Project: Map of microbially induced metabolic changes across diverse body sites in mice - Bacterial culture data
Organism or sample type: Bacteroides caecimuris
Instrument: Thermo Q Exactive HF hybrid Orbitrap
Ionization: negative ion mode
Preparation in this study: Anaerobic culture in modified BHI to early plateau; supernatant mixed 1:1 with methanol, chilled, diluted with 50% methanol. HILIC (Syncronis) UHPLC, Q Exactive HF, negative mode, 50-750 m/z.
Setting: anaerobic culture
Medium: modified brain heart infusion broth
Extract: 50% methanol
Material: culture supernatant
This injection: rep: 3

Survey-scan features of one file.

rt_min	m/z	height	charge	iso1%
5.39	112.051	1.7e5	1	3
5.42	214.082	3.5e5	1	7
5.42	184.072	1.5e5	1	5
5.43	395.192	7.4e5	1	18
5.43	157.871	1.7e5	-	-
5.44	314.113	9.2e5	1	16
5.44	224.802	2.3e5	-	-
5.45	199.071	9.9e6	1	9
5.45	399.150	7.3e5	1	18
5.45	267.058	5.0e5	1	9
5.45	201.051	3.9e5	1	6
5.45	345.092	2.6e5	1	15
5.45	284.087	2.0e5	1	11
5.46	91.003	4.9e5	-	-
5.46	330.111	1.3e5	1	14
5.48	178.814	2.0e5	-	-
5.48	278.997	1.8e5	1	7
5.48	222.764	1.5e5	-	-
5.48	176.816	1.4e5	-	-
5.49	80.916	3.3e5	-	-
5.49	78.919	3.1e5	-	-
5.49	201.821	2.2e5	-	-
5.49	199.823	1.6e5	-	-
5.51	243.061	5.8e5	1	9
5.53	277.154	7.9e5	1	17
5.53	222.043	2.1e5	1	6
5.56	256.093	3.0e5	1	10
5.58	214.082	6.9e5	1	9
5.58	243.170	5.8e5	1	12
5.58	184.072	2.9e5	1	7
5.58	84.009	2.5e5	-	-
5.58	298.139	2.0e5	1	14
5.60	167.020	1.9e5	1	4
5.61	192.928	1.9e5	-	-
5.63	370.160	4.7e5	1	17
5.63	126.935	1.5e5	-	-
5.66	284.124	1.9e5	1	12
5.66	190.017	1.4e5	1	5
5.72	61.988	1.7e5	-	-
5.73	155.873	1.1e6	1	1
5.73	330.103	9.2e5	1	10
5.73	181.071	4.2e5	1	6
5.73	159.869	1.5e5	-	-
5.74	374.207	1.9e5	1	22
5.78	299.097	2.7e5	1	9
5.80	229.155	2.7e6	1	12
5.80	297.142	1.7e5	1	14
5.82	261.126	1.6e5	1	11
5.82	342.165	1.3e5	1	16
5.83	291.097	6.3e5	1	15
5.83	416.129	2.4e5	1	15
5.83	84.009	1.9e5	-	-
5.83	356.181	1.6e5	1	16
5.84	87.008	7.9e5	1	3
5.85	370.160	8.7e5	1	17
5.85	132.867	3.0e5	-	-
5.88	328.150	6.9e5	1	16
5.88	134.864	1.8e5	-	-
5.89	241.093	1.5e5	1	9
5.95	91.003	4.3e5	-	-
5.97	249.134	6.5e5	1	12
5.98	157.871	4.2e5	-	-
5.99	441.197	1.8e5	1	17
6.02	443.176	1.4e5	1	17
6.06	338.108	1.3e5	1	11
6.07	340.222	1.9e5	1	17
6.08	453.197	1.5e6	1	21
6.08	299.097	8.1e5	1	11
6.08	253.092	2.0e5	1	9
6.08	475.179	1.9e5	1	21
6.09	102.948	2.1e5	-	-
6.11	227.139	1.8e6	1	12
6.11	356.145	2.2e5	1	14
6.11	295.126	1.8e5	1	12
6.12	146.938	1.1e6	1	2
6.13	190.928	1.6e6	1	3
6.14	168.066	6.3e5	1	8
6.18	102.948	1.8e5	-	-
6.19	215.139	5.2e5	1	10
6.19	157.871	2.6e5	-	-
6.19	326.207	2.2e5	1	15
6.20	185.045	2.9e5	1	8
6.21	282.083	7.9e5	1	10
6.21	350.070	2.5e5	1	11
6.21	185.056	2.3e5	1	7
6.21	328.150	2.1e5	1	13
6.25	258.914	3.2e5	1	4
6.25	157.011	2.5e5	-	-
6.29	356.144	3.7e5	1	16
6.32	180.878	3.4e5	-	-
6.35	112.963	1.9e5	-	-
6.37	248.959	6.1e6	1	4
6.37	316.946	4.5e6	1	6
6.37	180.972	3.7e6	1	3
6.37	384.933	2.3e6	1	6
6.37	452.920	1.6e6	1	8
6.37	233.103	1.4e6	1	12
6.37	520.907	9.5e5	1	8
6.37	113.988	6.3e5	-	-
6.37	588.895	5.7e5	1	10
6.37	536.881	5.7e5	-	-
6.37	394.889	4.9e5	1	6
6.37	604.869	4.2e5	-	-
6.37	672.856	2.1e5	1	13
6.37	354.007	2.1e5	1	12
6.38	112.985	3.1e7	1	0
6.38	656.882	2.2e5	1	12
6.41	468.894	7.5e5	-	-
6.42	113.007	1.9e5	-	-
6.44	332.920	1.1e6	1	5
6.44	264.933	9.1e5	1	5
6.44	400.907	8.1e5	1	6
6.44	178.880	7.6e5	-	-
6.44	91.003	5.6e5	-	-
6.44	247.808	4.3e5	-	-
6.44	326.902	3.4e5	1	2
6.44	114.989	2.7e5	-	-
6.44	552.855	1.5e5	-	-
6.45	249.807	2.0e5	-	-
6.46	484.868	1.7e5	-	-
6.49	112.963	1.7e5	-	-
6.50	113.007	1.7e5	-	-
6.52	229.082	3.4e5	1	10
6.52	297.069	1.5e5	1	11
6.53	196.946	2.3e5	-	-
6.53	416.881	1.6e5	-	-
6.57	225.060	3.0e5	1	7
6.57	112.963	1.5e5	-	-
6.58	348.894	1.6e5	1	9
6.59	213.123	2.6e5	1	10
6.59	157.011	2.0e5	-	-
6.61	128.959	1.4e6	-	-
6.61	113.007	1.7e5	-	-
6.61	398.090	1.7e5	1	14
6.63	157.871	3.4e5	-	-
6.63	112.963	1.5e5	-	-
6.64	155.873	8.3e5	-	-
6.64	238.930	7.4e5	-	-
6.64	306.917	5.0e5	-	-
6.64	240.927	2.3e5	-	-
6.64	157.870	2.3e5	-	-
6.64	374.905	2.1e5	-	-
6.64	322.891	2.0e5	-	-
6.64	254.904	1.7e5	-	-
6.64	308.915	1.5e5	-	-
6.64	224.802	1.5e5	-	-
6.65	180.899	2.3e5	-	-
6.65	118.930	2.2e5	-	-
6.65	170.870	1.9e5	-	-
6.67	197.807	5.5e6	1	2
6.67	195.810	4.4e6	-	-
6.67	328.755	2.7e5	-	-
6.67	193.815	2.6e5	-	-
6.68	268.799	1.4e6	-	-
6.68	212.838	3.7e5	-	-
6.68	326.758	3.6e5	-	-
6.68	226.815	2.2e5	-	-
6.68	344.729	2.1e5	-	-
6.68	324.761	1.8e5	-	-
6.69	150.886	1.5e6	-	-
6.69	152.883	1.4e6	-	-
6.69	208.844	6.2e5	-	-
6.69	201.801	5.5e5	-	-
6.69	154.880	4.8e5	-	-
6.69	282.776	3.9e5	-	-
6.69	286.770	3.9e5	-	-
6.69	272.794	2.7e5	-	-
6.69	342.732	2.5e5	-	-
6.69	168.857	2.1e5	-	-
6.69	384.716	1.6e5	-	-
6.70	92.928	1.6e7	-	-
6.70	94.925	1.1e7	-	-
6.70	96.922	1.8e6	-	-
6.70	108.901	1.1e6	-	-
6.70	270.797	8.9e5	-	-
6.70	266.802	8.7e5	-	-
6.70	210.841	8.2e5	-	-
6.70	110.898	7.3e5	-	-
6.70	284.773	6.0e5	-	-
6.70	132.867	5.1e5	-	-
6.70	134.864	3.2e5	-	-
6.70	320.074	3.0e5	1	6
6.70	166.860	2.3e5	-	-
6.70	134.865	2.0e5	-	-
6.70	224.818	1.7e5	-	-
6.71	160.841	1.6e7	-	-
6.71	162.838	1.5e7	1	2
6.71	158.846	9.6e5	-	-
6.71	166.832	5.2e5	-	-
6.71	161.842	3.5e5	-	-
6.71	215.032	2.1e5	-	-
6.74	232.058	2.7e5	1	10
6.75	164.071	1.7e6	1	9
6.75	261.123	6.8e5	1	13
6.77	269.080	5.1e5	1	11
6.77	229.118	1.5e5	1	10
6.78	233.103	5.0e5	1	11
6.80	278.828	2.4e5	-	-
6.80	218.873	2.2e5	-	-
6.80	220.870	2.1e5	-	-
6.80	276.831	1.8e5	-	-
6.81	257.077	8.6e5	1	10
6.83	126.880	1.5e5	-	-
6.83	255.959	1.4e5	-	-
6.84	130.087	2.8e6	1	6
6.84	104.953	1.6e6	-	-
6.84	286.860	2.0e5	-	-
6.84	288.857	2.0e5	-	-
6.84	160.915	1.6e5	-	-
6.85	102.956	4.4e6	-	-
6.86	228.902	3.0e5	-	-
6.86	230.899	2.1e5	-	-
6.86	383.228	1.4e5	1	20
6.87	227.139	4.4e5	1	10
6.87	296.889	2.9e5	-	-
6.87	298.886	1.9e5	-	-
6.89	238.930	6.4e5	1	3
6.89	170.943	3.5e5	-	-
6.89	168.066	2.8e5	1	9
6.90	306.917	4.4e5	1	4
6.94	198.074	6.6e5	1	7
6.94	276.016	2.4e5	1	8
6.94	528.280	1.9e5	1	27
6.94	374.905	1.8e5	1	5
6.94	157.011	1.4e5	-	-
6.95	266.061	1.4e5	1	9
6.96	180.972	1.8e6	-	-
6.96	316.946	1.4e6	1	6
6.96	264.933	3.7e5	1	4
6.96	400.907	2.0e5	1	8
6.97	112.985	1.9e7	1	2
6.97	248.959	2.4e6	1	4
6.97	384.933	5.7e5	1	6
6.97	332.920	3.5e5	1	5
6.97	452.920	2.8e5	1	8
6.97	468.894	1.7e5	1	9
6.97	520.907	1.4e5	1	9
7.00	124.007	5.2e5	1	2
7.00	326.902	1.4e5	-	-
7.00	191.994	1.4e5	-	-
7.03	271.069	1.6e6	1	12
7.03	203.082	1.0e6	1	12
7.03	339.056	7.5e5	1	12
7.03	210.087	3.0e5	1	8
7.03	407.043	2.6e5	1	13
7.03	287.042	1.9e5	1	10
7.03	355.030	1.5e5	1	13
7.03	475.030	1.4e5	1	17
7.10	207.088	2.9e5	1	9
7.11	216.030	2.3e6	1	6
7.11	284.017	5.5e5	1	7
7.11	352.004	2.8e5	1	7
7.11	319.075	1.4e5	1	10
7.12	148.043	2.5e6	1	5
7.12	252.145	5.3e5	1	10
7.12	298.150	1.8e5	1	12
7.19	398.090	2.6e5	1	7
7.20	258.914	1.8e5	-	-
7.22	190.927	8.9e5	1	3
7.22	178.880	2.2e5	1	3
7.22	247.808	1.3e5	-	-
7.23	155.873	5.8e5	1	1
7.25	215.066	8.9e5	1	8
7.25	283.053	2.3e5	1	10
7.28	277.118	4.1e5	1	14
7.28	499.202	1.3e5	1	26
7.31	243.061	3.6e5	1	9
7.32	146.938	5.4e5	1	2
7.39	184.058	5.8e5	1	5
7.39	213.123	2.4e5	1	10
7.39	262.000	2.3e5	1	7
7.41	248.053	1.5e6	1	11
7.41	116.071	1.4e6	1	5
7.41	91.003	4.6e5	-	-
7.41	316.040	3.3e5	1	10
7.41	264.027	2.3e5	1	9
7.41	57.975	1.6e5	-	-
7.42	180.066	1.8e6	1	10
7.42	126.904	3.7e5	-	-
7.42	387.113	2.1e5	1	13
7.42	383.121	1.6e5	1	19
7.44	201.123	2.1e5	1	9
7.49	252.145	4.1e5	1	11
7.49	298.150	2.7e5	1	13
7.49	162.076	1.9e5	1	6
7.49	376.186	1.3e5	1	19
7.54	305.016	5.0e5	1	8
7.54	330.202	1.5e5	1	15
7.58	330.103	1.5e6	1	11
7.58	91.003	5.0e5	-	-
7.62	409.244	1.4e5	1	23
7.63	180.972	5.0e5	1	3
7.63	248.959	4.6e5	1	4
7.66	284.160	3.1e5	1	14
7.66	316.946	2.2e5	1	5
7.67	114.055	1.5e5	1	5
7.71	187.108	5.2e5	1	8
7.76	217.118	5.1e5	1	9
7.76	244.129	1.7e5	1	8
7.77	231.134	9.7e5	1	11
7.77	273.155	5.0e5	1	11
7.77	319.161	2.7e5	1	12
7.78	341.181	1.9e5	1	12
7.82	91.003	4.6e5	-	-
7.82	489.233	3.0e5	1	23
7.83	473.205	4.5e5	1	20
7.83	314.171	1.9e5	1	13
7.85	187.108	8.8e5	1	8
7.85	219.080	3.5e5	1	8
7.91	259.128	6.2e5	1	11
7.91	478.178	1.3e5	1	17
7.92	91.003	4.5e5	-	-
7.94	256.093	3.4e5	1	10
7.95	155.873	3.9e5	1	1
7.96	270.145	3.6e5	1	13
7.99	173.092	7.1e5	1	7
8.00	327.166	2.1e5	1	13
8.00	332.181	1.4e5	1	15
8.01	260.132	1.3e5	1	6
8.02	186.037	1.2e6	1	5
8.02	259.090	5.6e5	1	7
8.02	284.160	4.0e5	1	13
8.02	728.342	1.4e5	1	33
8.04	387.112	5.4e6	1	14
8.04	118.050	5.1e6	1	4
8.04	460.165	8.5e5	1	19
8.04	91.003	4.8e5	-	-
8.04	301.150	2.7e5	1	12
8.04	455.100	2.6e5	1	13
8.04	74.024	2.3e5	-	-
8.05	259.128	1.1e6	-	-
8.05	203.103	4.0e5	1	7
8.05	88.040	2.8e5	-	-
8.06	650.385	2.9e5	1	34
8.07	217.118	1.2e6	1	10
8.08	440.249	3.2e5	1	20
8.08	342.165	2.0e5	1	16
8.10	245.113	1.2e6	1	11
8.10	316.150	1.5e5	1	13
8.11	318.165	8.9e5	1	14
8.11	173.092	3.3e5	1	7
8.11	132.867	2.3e5	-	-
8.11	369.212	1.5e5	1	17
8.11	134.864	1.3e5	-	-
8.12	506.234	6.8e5	1	25
8.12	583.307	1.6e5	-	-
8.13	91.003	4.5e5	-	-
8.13	88.040	2.6e5	-	-
8.13	130.062	2.0e5	-	-
8.13	277.085	1.4e5	-	-
8.15	244.129	6.1e5	1	10
8.15	258.144	5.6e5	1	12
8.19	104.035	3.5e6	1	3
8.19	172.022	5.9e5	1	4
8.19	231.059	5.3e5	-	-
8.19	185.092	2.4e5	1	8
8.19	74.024	1.8e5	-	-
8.20	245.113	4.7e5	1	12
8.20	342.165	2.9e5	1	15
8.20	442.229	2.2e5	1	18
8.20	231.097	1.5e5	1	9
8.20	355.197	1.5e5	1	17
8.21	145.061	9.7e5	1	5
8.21	159.077	2.7e5	-	-
8.21	215.103	2.6e5	1	8
8.21	304.150	1.3e5	1	12
8.22	190.928	1.1e6	1	3
8.22	146.938	8.4e5	1	2
8.22	203.103	7.8e5	1	9
8.22	231.930	5.2e5	1	3
8.22	160.841	4.8e5	-	-
8.22	162.838	4.4e5	-	-
8.22	170.870	2.4e5	-	-
8.22	126.880	2.1e5	-	-
8.22	132.867	1.8e5	-	-
8.22	180.899	1.7e5	-	-
8.22	102.948	1.5e5	-	-
8.22	172.867	1.5e5	-	-
8.22	164.835	1.4e5	-	-
8.22	187.941	1.3e5	-	-
8.24	301.150	1.7e5	1	11
8.26	672.333	2.3e5	1	33
8.26	655.255	1.7e5	1	29
8.27	260.124	2.4e5	1	10
8.29	495.255	3.4e5	1	24
8.29	364.197	3.3e5	1	17
8.29	116.928	1.6e5	-	-
8.29	230.113	1.6e5	-	-
8.29	569.291	1.5e5	-	-
8.30	626.295	4.4e5	1	29
8.30	164.038	2.6e5	-	-
8.31	243.097	6.8e5	1	8
8.31	189.087	5.7e5	1	7
8.32	146.045	2.0e7	1	0
8.32	128.035	1.3e6	1	5
8.32	147.048	1.1e6	1	1
8.32	102.056	9.5e5	1	4
8.32	231.930	6.5e5	1	3
8.32	214.032	4.9e5	1	6
8.32	374.155	3.3e5	1	15
